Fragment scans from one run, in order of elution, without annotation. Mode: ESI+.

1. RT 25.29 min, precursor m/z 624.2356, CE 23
(92.858 91) / (205.912 92) / (348.726 91) / (515.831 100)
(519.607 93) / (557.285 99)

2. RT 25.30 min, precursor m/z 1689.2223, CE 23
(182.062 80) / (208.712 70) / (260.813 81) / (330.653 85)
(330.676 100) / (515.711 78) / (563.324 80) / (606.150 81)
(1177.286 83)

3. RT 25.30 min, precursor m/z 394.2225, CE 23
(75.929 59) / (214.782 54) / (228.970 100) / (361.291 54)

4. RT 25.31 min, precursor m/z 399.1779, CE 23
(60.014 3) / (73.897 2) / (228.965 6) / (258.136 2)
(399.178 100)

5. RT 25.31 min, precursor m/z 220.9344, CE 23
(67.066 14) / (75.047 14) / (90.977 100) / (115.885 13)
(126.147 16) / (193.123 19)

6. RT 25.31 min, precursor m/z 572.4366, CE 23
(117.969 95) / (226.986 93) / (237.165 95) / (446.330 100)

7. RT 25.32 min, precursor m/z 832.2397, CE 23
(168.202 7) / (221.086 13) / (228.968 14) / (239.095 19)
(255.067 8) / (281.050 16) / (299.062 31) / (355.070 100)
(359.029 11) / (380.368 8) / (415.036 14) / (422.925 8)
(429.091 21) / (808.154 9)

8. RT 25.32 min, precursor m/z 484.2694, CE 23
(58.003 96) / (167.849 90) / (248.822 87) / (272.343 92)
(332.124 87) / (409.882 100) / (430.037 87)

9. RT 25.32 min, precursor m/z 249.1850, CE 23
(50.681 27) / (61.193 24) / (63.617 25) / (64.836 24)
(65.014 28) / (72.226 27) / (94.291 27) / (103.785 30)
(114.579 32) / (228.962 34) / (240.614 26) / (249.185 100)

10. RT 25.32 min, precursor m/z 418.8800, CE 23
(139.134 100) / (316.671 88) / (399.045 79) / (404.714 81)

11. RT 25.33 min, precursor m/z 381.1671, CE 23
(88.927 7) / (228.966 12) / (272.701 7) / (282.805 6)
(381.167 100)

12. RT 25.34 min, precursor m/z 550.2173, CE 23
(107.100 48) / (202.089 100) / (234.162 57) / (277.205 56)
(435.020 58) / (490.395 57)

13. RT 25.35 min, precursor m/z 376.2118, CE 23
(50.971 35) / (57.012 44) / (57.085 39) / (88.978 49)
(104.969 43) / (228.957 44) / (228.970 100) / (229.288 43)
(261.917 35) / (290.126 37) / (296.804 34) / (337.057 40)

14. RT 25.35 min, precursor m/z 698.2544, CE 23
(136.065 64) / (176.011 69) / (203.038 69) / (228.966 100)
(295.103 87) / (391.088 60) / (578.292 72)

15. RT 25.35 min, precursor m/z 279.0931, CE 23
(91.071 6) / (103.128 6) / (105.993 6) / (169.099 6)
(228.962 7) / (279.093 100)

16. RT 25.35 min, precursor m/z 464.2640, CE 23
(130.031 97) / (188.850 94) / (410.230 100) / (428.096 97)

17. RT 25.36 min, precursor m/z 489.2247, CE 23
(66.965 5) / (67.990 5) / (78.026 5) / (84.020 5)
(88.978 5) / (138.874 5) / (202.089 10) / (221.993 5)
(393.008 5) / (418.995 9) / (457.311 5) / (489.225 100)

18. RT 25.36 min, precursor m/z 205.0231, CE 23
(69.039 8) / (72.949 8) / (87.054 8) / (88.111 8)
(88.978 14) / (90.882 8) / (205.023 100)

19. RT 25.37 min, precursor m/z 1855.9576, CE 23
(156.795 51) / (188.544 54) / (200.082 50) / (202.089 100)
(215.393 58) / (228.968 55) / (252.014 55) / (281.755 59)
(325.008 54) / (352.262 48) / (391.157 57) / (845.184 52)
(1356.138 58)

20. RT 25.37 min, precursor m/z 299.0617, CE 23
(53.031 42) / (86.878 43) / (176.017 51) / (202.089 94)
(214.870 43) / (224.795 43) / (299.062 100)

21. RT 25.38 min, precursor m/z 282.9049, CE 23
(50.623 75) / (51.526 89) / (54.596 83) / (57.393 75)
(60.690 77) / (67.546 97) / (68.823 76) / (71.173 76)
(76.789 100) / (79.424 80) / (137.704 80) / (234.124 90)

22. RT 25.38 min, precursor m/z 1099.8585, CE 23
(149.668 77) / (160.428 86) / (333.195 82) / (384.008 100)

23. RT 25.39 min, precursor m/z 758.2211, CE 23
(80.948 7) / (125.891 5) / (131.910 5) / (144.915 5)
(149.045 13) / (167.056 8) / (203.086 27) / (221.085 14)
(225.044 8) / (228.973 7) / (239.095 20) / (281.050 35)
(295.104 10) / (299.061 100) / (341.019 15) / (355.070 46)
(359.028 33) / (369.121 7) / (415.037 40) / (429.088 59)
(503.107 60) / (583.831 6) / (696.690 6) / (758.220 11)

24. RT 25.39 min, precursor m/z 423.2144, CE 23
(88.978 5) / (168.813 5) / (228.968 9) / (254.273 5)
(260.207 5) / (288.913 5) / (423.214 100)

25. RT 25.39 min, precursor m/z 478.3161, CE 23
(71.002 65) / (85.065 77) / (117.154 81) / (164.961 65)
(228.967 100) / (261.297 66) / (303.709 77) / (376.375 70)

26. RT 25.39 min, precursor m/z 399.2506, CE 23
(123.071 71) / (137.946 74) / (149.957 77) / (154.086 62)
(181.827 67) / (228.961 100) / (228.973 69) / (279.345 66)
(316.133 70)

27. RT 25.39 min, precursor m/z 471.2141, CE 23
(122.901 17) / (155.877 14) / (206.035 16) / (246.231 14)
(335.695 15) / (471.214 100)

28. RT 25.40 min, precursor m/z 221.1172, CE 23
(62.897 4) / (90.977 21) / (142.993 4) / (165.055 8)
(202.089 9) / (221.117 100)

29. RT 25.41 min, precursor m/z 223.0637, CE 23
(69.061 20) / (109.941 19) / (128.146 19) / (223.063 100)

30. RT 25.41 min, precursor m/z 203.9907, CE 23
(49.066 14) / (106.977 14) / (110.991 15) / (154.176 20)
(203.991 100)

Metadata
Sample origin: Homo sapiens
Acquired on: Thermo Orbitrap Exploris 240
Sample: strain: HFF-hTERT fibroblasts; treatment: mock infection; material: cultured fibroblast cells; time: 48 hours post infection; sample source: Primary human fibroblast cells (HFF); infection status: Uninfected
Project: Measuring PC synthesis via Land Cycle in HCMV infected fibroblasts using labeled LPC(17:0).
